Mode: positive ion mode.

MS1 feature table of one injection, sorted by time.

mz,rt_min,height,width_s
239.901,17.88,3.6e1,6
176.970,17.88,2.1e1,3
358.834,17.88,3.7e1,5
296.859,17.88,3.4e1,5
127.967,17.88,2.0e1,6
133.933,17.89,1.0e2,3
213.893,17.89,5.5e1,5
293.868,17.90,6.8e1,3
265.863,17.90,2.8e1,3
463.693,17.90,1.1e1,3
299.908,17.92,6.6e1,4
160.966,17.92,2.5e1,3
147.974,17.93,8.8e1,4
453.783,17.93,7.1e1,3
146.980,17.93,4.3e1,5
263.871,17.93,4.2e1,3
244.877,17.93,2.9e1,4
159.973,17.94,1.0e2,8
153.009,17.94,2.6e1,5
338.851,17.96,7.4e1,8
223.918,17.96,3.7e1,9
145.997,17.97,1.4e1,5
147.976,17.99,8.1e1,7
293.856,17.99,7.7e1,5
151.975,17.99,2.6e1,6
525.719,17.99,2.1e1,6
340.852,17.99,1.9e1,5
195.929,17.99,1.8e1,5
142.968,17.99,1.0e2,12
165.453,17.99,5.5e1,7
386.832,17.99,5.0e1,4
171.998,18.00,5.5e1,3
138.993,18.00,2.0e1,4
607.662,18.01,3.3e1,5
232.964,18.01,1.2e1,3
139.971,18.02,8.3e1,6
310.860,18.02,6.4e1,6
174.456,18.02,2.3e1,6
111.976,18.03,1.1e2,6
114.971,18.03,8.6e1,23
490.747,18.03,2.7e1,7
443.773,18.03,1.6e1,4
144.985,18.04,4.2e1,4
125.467,18.04,2.4e1,4
134.477,18.04,2.3e1,5
235.958,18.04,1.9e1,3
581.690,18.04,1.9e1,5
103.961,18.04,1.3e1,5
143.965,18.05,4.8e1,7
112.020,18.05,3.8e1,4
236.960,18.05,2.2e1,4
685.575,18.05,1.1e1,4
288.903,18.06,1.7e1,5
171.999,18.07,4.8e1,3
108.963,18.08,1.5e1,8
275.900,18.10,3.4e1,3
195.925,18.10,1.3e1,4
133.931,18.10,1.0e1,7
153.957,18.10,2.5e1,7
100.507,18.10,1.8e1,6
184.003,18.10,1.8e1,2
285.895,18.10,1.5e1,2
364.797,18.10,7.1e0,4
182.992,18.11,1.2e2,7
159.973,18.12,7.7e1,11
143.967,18.12,4.5e1,4
156.970,18.12,2.0e1,5
115.973,18.13,4.9e1,8
165.454,18.13,3.6e1,5
291.851,18.13,1.7e1,5
210.931,18.14,2.1e1,4
408.795,18.16,3.1e1,5
137.992,18.16,8.1e0,3
112.955,18.16,2.6e1,4
124.968,18.16,6.3e0,4
112.022,18.17,1.5e1,4
125.972,18.17,1.0e1,4
149.960,18.18,2.9e1,4
143.971,18.19,4.1e1,5
235.880,18.19,1.0e1,5
110.519,18.19,1.0e1,3
439.774,18.20,9.2e0,4
451.770,18.20,8.1e0,5
144.939,18.21,1.2e1,7
282.871,18.21,8.1e0,3
103.959,18.21,1.2e1,6
151.956,18.21,1.2e1,5
260.890,18.21,1.0e1,5
256.894,18.22,1.8e1,7
147.970,18.22,1.3e1,2
111.020,18.23,2.1e1,7
112.019,18.23,1.1e1,6
134.475,18.24,1.1e1,3
165.454,18.25,1.7e1,8
235.870,18.25,1.2e1,3
211.934,18.25,8.1e0,5
118.944,18.26,1.1e1,4
234.957,18.27,2.8e1,9
166.450,18.27,4.1e0,4
338.841,18.28,3.8e1,4
149.956,18.28,1.8e1,6
144.936,18.29,6.1e0,6
303.882,18.30,1.6e1,3
143.966,18.31,3.0e1,3
115.961,18.31,1.4e1,3
105.961,18.32,6.1e0,10
107.959,18.33,9.1e0,3
410.773,18.34,7.1e0,4
146.938,18.35,9.1e0,4
159.971,18.36,4.1e1,6
275.899,18.37,1.5e1,4
103.958,18.37,9.1e0,4
128.956,18.37,7.0e1,22
100.505,18.37,9.1e0,6
135.946,18.38,9.1e0,4
262.864,18.39,1.1e1,3
109.958,18.39,4.1e0,5
186.965,18.40,4.8e1,5
139.029,18.42,1.1e1,5
579.693,18.43,3.0e0,4
193.929,18.44,4.4e1,4
100.934,18.44,1.3e1,4
312.859,18.44,4.1e0,5
404.838,18.44,3.0e0,6
135.950,18.45,1.6e1,3
110.011,18.45,6.1e0,4
111.973,18.46,1.9e1,6
172.994,18.46,4.1e0,4
272.878,18.48,5.1e0,3
187.966,18.48,5.1e0,5
632.674,18.48,4.1e0,6
171.988,18.48,4.1e0,2
294.912,18.48,2.0e0,5
159.973,18.48,3.1e1,5
155.002,18.48,1.8e1,4
154.970,18.48,1.6e1,5
263.863,18.48,1.4e1,3
459.748,18.48,7.1e0,4
156.969,18.49,9.1e0,4
262.844,18.49,5.1e0,6
114.091,18.50,3.0e0,5
118.948,18.51,3.8e1,6
187.972,18.51,4.1e0,5
102.093,18.52,1.1e1,4
163.112,18.52,8.1e0,4
149.048,18.52,6.9e0,5
456.754,18.52,2.0e0,4
143.961,18.54,3.0e1,5
112.963,18.54,1.8e1,2
165.443,18.54,2.3e0,7
135.947,18.56,2.3e1,5
210.923,18.57,8.1e0,5
105.950,18.57,7.1e0,4
115.078,18.57,4.1e0,3
463.730,18.57,2.0e0,4
258.890,18.59,3.5e1,11
137.964,18.59,7.1e0,5
163.955,18.60,1.7e1,4
111.973,18.60,1.3e1,6
139.022,18.60,6.1e0,3
141.002,18.61,6.1e0,4
318.790,18.61,6.1e0,4
102.097,18.61,3.0e0,5
118.947,18.62,6.0e1,17
114.967,18.62,1.7e1,4
131.978,18.62,4.8e0,7
186.967,18.63,3.2e1,5
111.029,18.63,1.1e1,4
195.914,18.63,9.1e0,6
152.973,18.63,3.0e0,6
131.932,18.65,1.1e1,4
101.958,18.65,9.8e0,4
445.736,18.65,2.0e0,5
287.895,18.66,8.1e0,4
114.977,18.66,7.7e0,4
145.941,18.68,4.2e1,9
108.968,18.68,4.1e0,3
468.805,18.68,4.1e0,2
158.968,18.69,8.4e1,19
107.954,18.69,2.2e1,9
128.953,18.70,4.0e1,8
170.934,18.70,3.0e0,4
512.823,18.71,5.1e0,4
117.938,18.72,3.7e1,17
457.755,18.73,3.0e0,4
259.905,18.74,9.1e0,3
114.064,18.74,4.1e0,4
163.966,18.76,7.4e0,3
415.773,18.76,4.9e0,4
276.877,18.76,5.1e0,4
116.944,18.78,5.1e0,4
285.907,18.79,3.0e0,4
139.972,18.81,1.7e1,6
193.926,18.81,1.7e1,4
195.923,18.81,9.1e0,5
158.009,18.81,3.0e0,6
126.966,18.82,6.1e0,7
579.648,18.82,3.0e0,3
258.900,18.83,2.1e1,3
186.966,18.84,2.1e1,4
